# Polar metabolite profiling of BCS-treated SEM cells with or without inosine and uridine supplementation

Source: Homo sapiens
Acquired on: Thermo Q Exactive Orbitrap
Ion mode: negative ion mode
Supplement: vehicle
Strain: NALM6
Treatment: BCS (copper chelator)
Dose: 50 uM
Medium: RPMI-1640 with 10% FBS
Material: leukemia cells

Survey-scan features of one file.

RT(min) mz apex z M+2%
11.40 231.015 2.0e5 - -
11.40 175.019 8.6e4 - -
11.40 405.012 7.0e4 - -
11.40 362.053 6.3e4 - -
11.42 294.993 5.9e5 - -
11.42 442.017 4.1e5 - -
11.42 511.075 1.5e5 - -
11.42 88.040 5.7e4 - -
11.44 365.036 1.2e6 1 4
11.44 87.009 7.3e5 - -
11.44 372.971 3.6e5 - -
11.44 463.003 2.9e5 - -
11.44 212.990 2.5e5 - -
11.44 131.000 8.9e4 - -
11.44 112.042 6.7e4 - -
11.44 374.041 6.5e4 - -
11.44 126.989 6.0e4 - -
11.44 287.041 5.5e4 - -
11.44 461.057 4.5e4 - -
11.44 146.026 4.4e4 - -
11.46 96.970 1.0e6 - -
11.46 290.968 8.5e5 1 -
11.46 125.026 5.8e5 - -
11.46 123.010 5.3e5 - -
11.46 305.062 1.5e5 - -
11.46 98.967 1.4e5 - -
11.46 371.975 1.0e5 - -
11.46 270.992 9.4e4 - -
11.46 364.029 8.2e4 - -
11.46 319.989 6.9e4 - -
11.46 135.021 6.1e4 - -
11.46 187.099 5.4e4 - -
11.46 340.204 4.5e4 - -
11.48 124.018 1.1e6 1 -
11.48 375.038 2.4e5 - -
11.48 237.125 7.0e4 - -
11.48 472.977 7.0e4 - -
11.48 431.014 6.6e4 - -
11.48 144.982 6.3e4 - -
11.48 216.982 5.4e4 - -
11.48 216.020 5.4e4 - -
11.48 582.980 5.3e4 - -
11.48 215.020 5.2e4 - -
11.48 74.994 5.0e4 - -
11.48 395.083 4.8e4 - -
11.48 388.935 4.4e4 - -
11.50 504.930 3.2e5 - -
11.50 293.997 1.5e5 - -
11.50 211.002 1.3e5 - -
11.50 174.014 1.3e5 - -
11.50 97.029 6.4e4 - -
11.50 479.068 6.0e4 - -
11.50 461.074 5.7e4 - -
11.50 94.030 5.1e4 - -
11.52 482.961 6.5e5 1 -
11.52 244.046 1.9e5 - -
11.52 78.959 1.9e5 - -
11.52 351.057 1.0e5 - -
11.52 393.037 1.0e5 - -
11.52 449.074 9.1e4 - -
11.52 190.037 7.1e4 - -
11.52 402.995 6.1e4 - -
11.52 150.021 5.4e4 - -
11.52 338.005 4.7e4 - -
11.52 191.037 4.2e4 - -
11.54 333.047 7.6e5 - -
11.54 251.962 1.9e5 - -
11.54 436.956 1.7e5 - -
11.54 277.020 1.0e5 - -
11.54 321.001 8.1e4 - -
11.54 388.033 5.9e4 - -
11.54 87.045 5.8e4 - -
11.54 586.992 5.3e4 - -
11.54 390.049 4.2e4 - -
11.54 306.997 3.8e4 - -
11.56 360.971 3.6e5 - -
11.56 272.992 1.4e5 - -
11.56 261.025 9.6e4 - -
11.56 164.029 8.1e4 - -
11.56 505.932 5.8e4 - -
11.58 423.022 1.1e6 - -
11.58 458.938 1.9e5 - -
11.58 259.022 1.8e5 - -
11.58 108.005 1.4e5 - -
11.58 233.031 1.3e5 - -
11.58 378.036 1.2e5 - -
11.58 208.019 1.2e5 - -
11.58 389.017 1.2e5 - -
11.58 388.966 1.0e5 - -
11.58 168.014 7.6e4 - -
11.58 258.921 6.4e4 - -
11.58 700.969 5.2e4 - -
11.58 421.043 4.5e4 - -
11.60 492.932 5.6e5 1 -
11.60 168.992 3.8e5 - -
11.60 422.026 2.9e5 - -
11.60 310.988 2.5e5 - -
11.60 288.987 1.5e5 - -
11.60 260.992 1.0e5 - -
11.60 301.531 8.8e4 - -
